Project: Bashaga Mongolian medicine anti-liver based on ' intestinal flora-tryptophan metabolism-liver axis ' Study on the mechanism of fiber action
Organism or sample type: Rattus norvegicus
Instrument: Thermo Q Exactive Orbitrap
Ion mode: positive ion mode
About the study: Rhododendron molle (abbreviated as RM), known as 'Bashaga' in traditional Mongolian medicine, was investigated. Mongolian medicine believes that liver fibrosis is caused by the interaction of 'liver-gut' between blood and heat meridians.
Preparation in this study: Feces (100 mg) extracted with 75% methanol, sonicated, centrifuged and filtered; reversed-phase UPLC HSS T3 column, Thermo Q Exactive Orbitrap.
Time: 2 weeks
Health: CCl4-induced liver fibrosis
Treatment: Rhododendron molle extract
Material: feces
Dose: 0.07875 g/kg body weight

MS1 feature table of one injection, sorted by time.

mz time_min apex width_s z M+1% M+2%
439.3565 5.19 3.8e5 22 - - -
527.3365 5.19 2.5e5 24 - - -
477.3580 5.19 2.5e5 11 - - -
359.2586 5.19 2.4e5 28 - - -
413.3738 5.23 2.5e6 11 1 27 -
480.3148 5.23 1.1e6 13 - - -
318.6879 5.23 8.9e5 13 2 56 -
382.3316 5.23 6.6e5 9 - - -
405.3120 5.23 5.9e5 11 - - -
231.1746 5.23 4.7e5 15 - - -
382.2221 5.23 3.2e5 9 - - -
381.2614 5.23 2.6e5 26 - - -
205.1224 5.23 2.2e5 22 - - -
532.3115 5.23 2.1e5 9 - - -
113.0171 5.26 2.9e5 73 - - -
256.2998 5.30 2.2e6 9 - - -
313.2373 5.30 2.2e6 17 1 19 -
228.1959 5.30 1.6e6 11 - - -
393.3151 5.30 8.2e5 13 1 29 -
311.6983 5.30 7.2e5 11 2 35 -
309.2787 5.30 7.1e5 11 - - -
593.3325 5.30 5.7e5 13 - - -
343.2632 5.30 5.0e5 9 - - -
474.3568 5.30 3.5e5 11 - - -
190.0500 5.30 3.5e5 13 - - -
504.3395 5.30 2.5e5 37 - - -
121.0287 5.30 2.0e5 13 - - -
367.2819 5.30 1.8e5 9 - - -
407.3308 5.33 2.5e6 22 1 32 -
489.3576 5.33 1.9e6 11 1 32 -
471.3105 5.33 1.5e6 24 1 29 -
363.3003 5.33 1.4e6 13 - - -
421.3099 5.33 1.3e6 22 1 35 -
467.3156 5.33 1.2e6 13 1 34 -
453.3004 5.33 1.0e6 17 1 29 -
325.6957 5.33 7.8e5 7 - - -
385.2373 5.33 6.7e5 13 - - -
207.1746 5.33 5.8e5 11 - - -
193.1589 5.33 5.5e5 15 - - -
250.1777 5.33 5.4e5 11 - - -
500.3076 5.33 5.3e5 21 - - -
233.1899 5.33 3.3e5 19 - - -
183.0806 5.33 3.2e5 102 - - -
259.2056 5.33 2.7e5 17 - - -
389.3195 5.33 2.3e5 13 - - -
413.3410 5.33 2.2e5 15 - - -
280.2634 5.37 2.5e6 15 1 19 -
298.2741 5.37 1.8e6 15 1 22 -
433.3314 5.37 1.2e6 13 1 27 79
286.2740 5.37 1.0e6 15 1 19 -
482.3479 5.37 2.9e5 9 - - -
369.2039 5.37 2.3e5 13 - - -
465.3214 5.37 2.0e5 24 - - -
118.1230 5.37 1.8e5 30 - - -
268.2635 5.41 2.0e6 11 - - -
122.5474 5.41 1.8e6 86 - - -
272.2583 5.41 7.1e5 9 - - -
688.3746 5.41 5.4e5 13 - - -
693.3294 5.41 3.6e5 13 - - -
371.3154 5.41 3.0e5 41 - - -
409.2568 5.41 2.9e5 19 - - -
460.3137 5.41 2.5e5 17 - - -
125.0382 5.41 1.8e5 37 - - -
404.3266 5.44 1.3e6 11 - - -
412.2543 5.44 1.3e6 9 - - -
295.1904 5.44 1.2e6 6 - - -
310.2740 5.44 1.1e6 9 - - -
277.6669 5.44 1.0e6 13 - - -
441.3001 5.44 9.9e5 17 - - -
277.1798 5.44 7.2e5 13 - - -
242.2841 5.44 7.0e5 15 - - -
131.5337 5.44 5.1e5 63 - - -
292.2637 5.44 4.9e5 9 - - -
403.2844 5.44 3.4e5 13 - - -
102.0918 5.44 3.0e5 76 - - -
123.0491 5.44 2.9e5 63 - - -
776.4636 5.44 2.0e5 13 - - -
530.3528 5.44 1.9e5 9 - - -
489.2829 5.44 1.8e5 15 - - -
371.3263 5.48 1.4e6 21 1 23 -
219.1744 5.48 9.9e5 19 - - -
190.9794 5.48 9.8e5 75 - - -
192.9764 5.48 6.7e5 45 - - -
110.5221 5.48 5.7e5 15 - - -
545.3445 5.48 5.3e5 11 - - -
427.2456 5.48 4.9e5 11 - - -
469.2934 5.48 4.8e5 25 - - -
401.2299 5.48 4.3e5 11 - - -
412.2913 5.48 4.2e5 13 - - -
515.2985 5.48 3.9e5 19 - - -
355.2451 5.48 3.8e5 11 - - -
511.3026 5.48 3.6e5 34 - - -
377.2304 5.48 3.3e5 13 - - -
416.3146 5.51 1.9e6 9 - - -
462.2360 5.51 1.5e6 9 - - -
462.3035 5.51 1.3e6 11 1 37 -
324.2016 5.51 9.8e5 11 - - -
461.3619 5.51 9.6e5 9 - - -
531.2731 5.51 7.8e5 11 - - -
529.2731 5.51 7.7e5 9 - - -
